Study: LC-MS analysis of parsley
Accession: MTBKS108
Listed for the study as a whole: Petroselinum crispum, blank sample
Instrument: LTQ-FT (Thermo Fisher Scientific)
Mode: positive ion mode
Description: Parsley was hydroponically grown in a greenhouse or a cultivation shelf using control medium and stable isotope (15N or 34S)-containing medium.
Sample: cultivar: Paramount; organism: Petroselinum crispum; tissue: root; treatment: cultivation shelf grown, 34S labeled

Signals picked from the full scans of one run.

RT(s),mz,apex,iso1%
4263,487.1381,4.7e4,-
4266,582.2671,4.9e4,-
4270,258.0393,1.2e5,17
4270,503.1698,4.8e4,-
4270,232.0364,4.8e4,-
4270,731.2692,4.7e4,-
4270,684.2947,3.5e4,-
4270,217.0127,3.4e4,-
4270,159.0763,3.4e4,-
4270,518.4645,1.9e4,-
4274,714.3198,6.4e4,-
4274,675.7497,2.8e4,-
4274,437.2660,2.2e4,-
4274,563.8364,1.9e4,-
4278,358.2371,1.1e5,24
4282,493.2363,1.0e5,-
4282,863.3252,5.5e4,58
4282,1120.6099,3.0e4,-
4282,634.2958,2.2e4,-
4282,569.2471,1.5e4,-
4287,593.3059,1.1e5,-
4287,893.3351,1.1e5,50
4287,202.0258,9.3e4,-
4287,243.0524,8.4e4,-
4287,258.0756,6.3e4,-
4287,596.2625,3.6e4,-
4292,403.2224,4.4e4,-
4292,550.2596,3.4e4,-
4292,341.2503,3.1e4,-
4296,566.2312,6.7e4,31
4296,515.3216,4.7e4,-
4296,567.2339,1.9e4,-
4296,359.2614,1.6e4,-
4296,435.2472,1.5e4,-
4298,659.3622,1.4e5,37
4298,375.2272,1.2e5,21
4298,699.3563,6.9e4,39
4298,353.2682,5.3e4,-
4298,497.3104,4.2e4,-
4298,715.3287,2.9e4,-
4302,343.2656,2.5e4,-
4307,596.2801,1.6e5,33
4307,564.2576,3.6e4,-
4307,451.2436,2.8e4,-
4311,421.2318,3.3e4,-
4311,348.2167,2.8e4,-
4311,391.2834,1.3e4,-
4311,673.2278,1.3e4,-
4317,405.2382,4.6e4,-
4317,421.2344,2.7e4,-
4317,198.1850,2.3e4,-
4322,279.0932,5.1e4,-
4322,610.2578,3.4e4,-
4327,748.6396,1.6e4,-
4332,516.3077,7.3e4,-
4332,518.4658,1.3e4,-
4335,327.2708,3.0e4,-
4335,478.7441,1.8e4,-
4335,521.2831,1.7e4,-
4338,409.1616,1.3e5,27
4338,956.4839,3.0e4,-
4338,967.4158,2.0e4,-
4338,562.0734,1.9e4,-
4341,795.3326,1.0e5,49
4341,432.2377,9.1e4,24
4341,583.2521,7.3e4,45
4341,938.4213,3.5e4,-
4341,285.1333,2.8e4,-
4341,494.2911,1.6e4,-
4341,599.2497,1.5e4,-
4344,267.1224,4.3e4,-
4344,939.3254,4.1e4,-
4344,418.2217,3.5e4,-
4344,554.2660,1.4e4,-
4347,625.2077,2.7e4,-
4347,361.2487,1.4e4,-
4347,266.2321,1.2e4,-
4351,249.2058,8.6e4,-
4356,271.1876,6.3e4,19
4361,423.2485,3.9e4,-
4366,586.2222,5.9e4,-
4378,560.7517,4.9e4,-
4380,612.6456,7.6e4,-
4383,650.1751,1.6e5,82
4383,562.9521,1.3e5,-
4383,519.2131,1.2e5,-
4383,517.7185,1.2e5,-
4383,562.0734,9.5e4,-
4383,747.0889,9.3e4,-
4383,748.6447,6.7e4,-
4383,253.0593,5.1e4,-
4387,643.2174,1.5e5,-
4387,1120.6199,1.1e5,-
4387,959.6819,9.7e4,-
4387,518.8347,6.9e4,-
4387,250.6437,3.5e4,-
4390,964.8201,1.1e5,-
4390,560.3248,8.3e4,-
4390,561.1960,8.3e4,-
4390,610.5699,6.9e4,-
4390,251.0693,4.4e4,-
4406,376.2109,1.7e5,19
4410,476.2752,5.9e4,-
4422,380.2051,8.3e4,-
4428,359.2324,8.8e4,-
4428,324.2067,4.3e4,-
4428,598.2603,3.4e4,-
4428,362.2318,3.2e4,-
4428,171.0762,1.6e4,-
4437,634.2954,2.9e4,-
4437,381.2422,1.4e4,-
4442,364.1936,1.4e5,20
4442,243.1741,7.1e4,22
4442,719.5102,6.0e4,-
4442,277.1420,5.2e4,-
4442,732.3740,2.4e4,-
4445,772.4360,1.6e5,45
4445,389.2431,4.9e4,-
4445,445.2090,2.5e4,-
4449,429.2349,4.0e4,-
4449,331.2378,2.7e4,-
4459,476.2764,5.3e4,-
4459,565.1552,1.5e4,-
4459,687.4839,1.5e4,-
4464,345.2166,6.6e4,-
4464,843.2846,3.7e4,-
4464,621.4251,3.5e4,-
4468,553.2759,5.9e4,36
4468,775.4688,2.2e4,-
4468,702.3544,1.8e4,-
4472,956.3472,7.7e4,59
4472,271.0599,2.3e4,-
4472,397.2221,1.5e4,-
4475,622.2584,8.1e4,35
4475,651.4372,5.5e4,-
4475,687.4953,1.5e4,-
4478,467.2750,4.1e4,-
4481,719.3526,3.0e4,-
4484,397.1882,1.3e5,21
4484,734.4844,1.0e5,33
4484,300.1956,8.5e4,20
4484,342.2059,7.0e4,31
4484,713.2569,5.9e4,-
4489,521.2846,5.1e4,-
4489,272.2005,4.2e4,-
4492,718.3518,6.4e4,-
4496,675.3250,3.3e4,-
4501,568.2482,1.3e5,29
4501,233.0442,9.6e4,-
4501,650.2217,7.3e4,-
4501,847.4345,6.9e4,45
4501,452.2762,5.7e4,-
4501,633.1952,4.9e4,-
4501,362.1589,3.7e4,-
4501,610.5661,1.8e4,-
4505,800.3457,7.3e4,-
4505,371.1851,6.5e4,-
4505,698.3474,5.9e4,-
4505,553.2568,3.0e4,-
4505,959.6880,2.9e4,-
4505,747.0908,2.7e4,-
4509,484.2538,1.7e5,28
4509,950.4752,1.3e5,57
4509,489.2086,1.2e5,-
4509,955.4275,1.1e5,-
4509,505.1829,6.1e4,-
4509,750.2032,6.1e4,-
4509,614.3267,5.8e4,-
4509,826.4083,4.6e4,-
4509,879.4168,4.3e4,-
4509,962.2449,4.0e4,-
4509,843.0997,4.0e4,-
4509,861.4029,3.7e4,-
4509,1124.1187,3.4e4,-
4509,677.0208,3.1e4,-
4509,561.1970,3.1e4,-
4509,612.6462,2.9e4,-
4509,560.3240,2.9e4,-
4509,413.1942,2.5e4,-
4509,344.2678,1.6e4,-
4514,203.0336,1.5e5,10
4514,244.0602,5.0e4,-
4514,517.7178,4.7e4,-
4514,403.2222,4.6e4,-
4514,573.1745,4.0e4,-
4514,401.2061,4.0e4,-
4514,562.9515,3.8e4,-
4514,419.2173,2.7e4,-
4518,343.2382,1.9e4,-
4522,863.3277,4.5e4,-
4526,751.2358,1.5e5,42
4526,391.2593,9.2e4,-
4526,323.1272,7.7e4,21
4526,355.1169,6.1e4,-
4526,767.2091,6.1e4,46
4526,579.2525,3.5e4,-
4526,476.2770,2.5e4,-
4530,435.2483,1.5e5,24
4533,231.1014,5.5e4,-
4535,547.2652,5.5e4,-
4539,598.2587,1.7e5,30
4539,545.2499,2.7e4,-
4539,687.4878,1.4e4,-
4542,956.3494,7.7e4,-
4542,478.7456,2.2e4,-
4545,360.2591,2.9e4,-
4548,627.2209,8.6e4,42
4548,367.1576,2.7e4,-
4548,799.2359,2.2e4,-
4548,959.6826,1.9e4,-
4552,701.3728,1.5e5,40
4552,518.3200,1.0e5,29
4552,717.3452,9.1e4,33
4552,263.2368,4.7e4,-
4552,359.1717,4.3e4,57
4552,337.2736,4.3e4,-
4552,732.3079,3.7e4,-
4552,733.3070,2.9e4,-
4552,750.2042,2.4e4,-
4556,526.2649,2.7e4,-
4560,1077.5646,9.9e4,-
4560,576.2685,3.1e4,-
4565,391.2838,1.5e4,-
4565,249.2058,1.4e4,-
4569,473.1568,7.5e4,21
4569,888.8680,7.4e4,-
4569,462.1607,4.3e4,67
4569,505.2538,3.5e4,-
4569,561.2015,3.2e4,-
4569,220.1695,2.9e4,-
4569,614.7393,2.9e4,-
4569,967.4175,2.6e4,-
4573,458.2160,1.7e5,28
4573,851.3837,1.3e5,51
4573,1249.5621,1.1e5,-
4573,671.2711,1.0e5,68
4573,1231.5501,8.2e4,-
4573,891.3761,7.8e4,-
4573,679.2568,7.1e4,68
4573,907.3523,6.9e4,56
4573,474.6878,6.6e4,56
4573,888.4507,6.6e4,-
4573,457.1828,6.5e4,-
4573,892.3936,6.2e4,-
4573,614.3176,5.1e4,-
4573,499.2446,4.8e4,-
4573,896.3553,4.5e4,-
4573,298.6171,3.6e4,-
4573,562.9526,3.1e4,-
4573,516.9745,3.0e4,-
4573,801.2632,3.0e4,-
4573,888.3097,2.5e4,-
4573,581.2580,2.4e4,-
4573,440.2775,1.7e4,-
4573,518.8371,1.3e4,-
4577,962.2463,2.7e4,-
4577,677.0220,2.7e4,-
4577,747.0930,2.6e4,-
4577,748.6359,2.2e4,-
4577,440.2067,2.0e4,-
4581,702.3572,1.6e5,38
4581,732.3008,9.5e4,55
4581,1166.4942,4.9e4,66
4584,467.1710,2.2e4,-
4588,468.3076,2.2e4,-
4588,360.2505,2.2e4,-
4588,553.2580,2.1e4,-
4588,421.2339,1.3e4,-
4596,842.4051,3.7e4,-
4596,506.3240,1.8e4,-
4596,535.1937,1.4e4,-
4600,815.2691,1.3e5,49
4604,518.3237,1.1e5,27
4604,732.3656,2.8e4,-
4604,329.0046,2.2e4,-
4604,377.2424,1.7e4,-
4604,381.2434,1.6e4,-
4607,545.2499,2.5e4,-
4607,327.0076,2.4e4,-
4607,478.7484,2.2e4,-
4607,404.2072,2.1e4,-
4607,1124.1166,1.9e4,-
4607,563.8373,1.5e4,-
4611,494.2375,2.2e4,-
4615,490.2065,1.6e5,31
4615,983.3075,1.6e5,52
4615,511.1357,1.1e5,23
4615,845.3005,1.1e5,47
4615,391.1381,8.5e4,24
4615,964.8267,3.1e4,-
4617,407.2537,1.2e5,26
4617,205.0856,4.0e4,-
4617,429.2342,2.1e4,-
4617,379.2593,2.0e4,-
4617,337.2486,1.9e4,-
4617,874.4308,1.6e4,-
4617,597.4272,1.3e4,-
4620,612.6462,1.7e4,-
4622,376.2872,1.3e4,-
4627,700.3413,9.4e4,42
4627,471.7559,6.4e4,46
4627,942.5031,2.4e4,-
4627,562.0729,1.7e4,-
4640,668.2635,7.8e4,37
4644,568.2477,1.5e4,-
4646,696.4158,1.3e5,39
4646,517.3365,5.9e4,-
4646,701.3737,4.4e4,44
4646,661.3790,2.1e4,-
4649,355.2843,2.6e4,-
4649,506.3318,2.5e4,-
4649,471.2939,2.5e4,-
4649,717.3448,1.8e4,66
4649,750.2060,1.7e4,-
4649,520.2669,1.4e4,-
4651,939.3208,1.0e5,56
4651,583.2538,3.7e4,-
4651,489.3034,2.7e4,-
4651,261.1118,1.3e4,-
4654,194.0935,1.9e4,-
4654,651.1539,1.6e4,-
4664,403.2218,6.9e4,26
4674,612.6459,1.5e4,-
4678,435.2484,8.2e4,-
4678,700.3426,6.4e4,-
4683,441.2352,6.8e4,22
4683,457.2078,5.0e4,29
4683,518.3235,4.4e4,22
4683,732.3697,2.8e4,-
4683,635.4401,2.3e4,-
4688,489.1539,3.8e4,-
4688,456.7528,3.1e4,-
4688,959.6812,2.5e4,-
4688,417.2396,1.8e4,-
4688,518.4647,1.5e4,-
4691,896.5380,7.2e4,47
4691,644.2468,3.1e4,-
4691,962.2420,2.9e4,-
4691,614.7414,2.6e4,-
4691,562.0717,2.4e4,-
4691,1124.1194,2.1e4,-
4691,561.1963,2.1e4,-
4694,836.5175,1.3e5,53
4694,964.8250,3.0e4,-
4694,516.9740,2.4e4,-
4694,483.7234,1.4e4,-
4694,673.2225,1.3e4,-
4698,306.2060,3.8e4,-
4698,967.4166,2.8e4,-
4698,750.2046,2.3e4,-
4698,342.2059,1.6e4,-
4702,417.1901,1.1e5,22
4702,675.7507,1.6e4,-
4711,440.2769,6.4e4,-
4711,954.3333,5.3e4,-
4714,956.3398,1.7e4,-
4714,553.2588,1.5e4,-
4719,1251.4215,8.4e4,76
4719,826.4065,1.8e4,-
4727,842.4050,7.3e4,-
4727,389.2066,3.8e4,-
4727,539.2944,3.5e4,-
4732,251.1024,7.1e4,-
4732,420.2449,6.2e4,-
4732,441.1783,5.6e4,-
4732,425.2040,4.9e4,-
4732,805.4349,3.4e4,-
4732,295.2269,2.0e4,-
4736,419.2174,1.0e5,-
4736,843.0956,2.2e4,-
4736,828.4191,1.6e4,-
4736,451.2088,1.3e4,-
4739,517.7168,2.7e4,-
4739,565.1552,1.7e4,-
4743,672.4158,1.5e5,36
4743,637.3792,1.0e5,34
4743,677.3705,5.1e4,-
4743,493.3357,4.5e4,-
4743,331.2839,3.3e4,-
4743,475.3256,2.6e4,-
4743,693.3457,2.6e4,-
4747,417.1880,2.9e4,-
4747,614.7411,2.1e4,-
4747,435.2009,2.1e4,-
4757,485.2871,3.7e4,-
4757,344.2680,1.3e4,-
4768,777.2518,4.0e4,-
4768,358.3674,4.0e4,-
4768,496.2503,2.0e4,-
4772,337.2734,6.1e4,24
4772,793.4690,3.8e4,-
4772,962.2512,2.2e4,-
4772,460.2820,1.8e4,-
4772,1120.6169,1.6e4,-
4777,955.5782,1.2e5,55
4777,967.4235,1.8e4,-
4777,612.6463,1.6e4,-
4777,675.7442,1.5e4,-
4781,621.4252,2.0e4,-
4781,345.2171,1.6e4,-
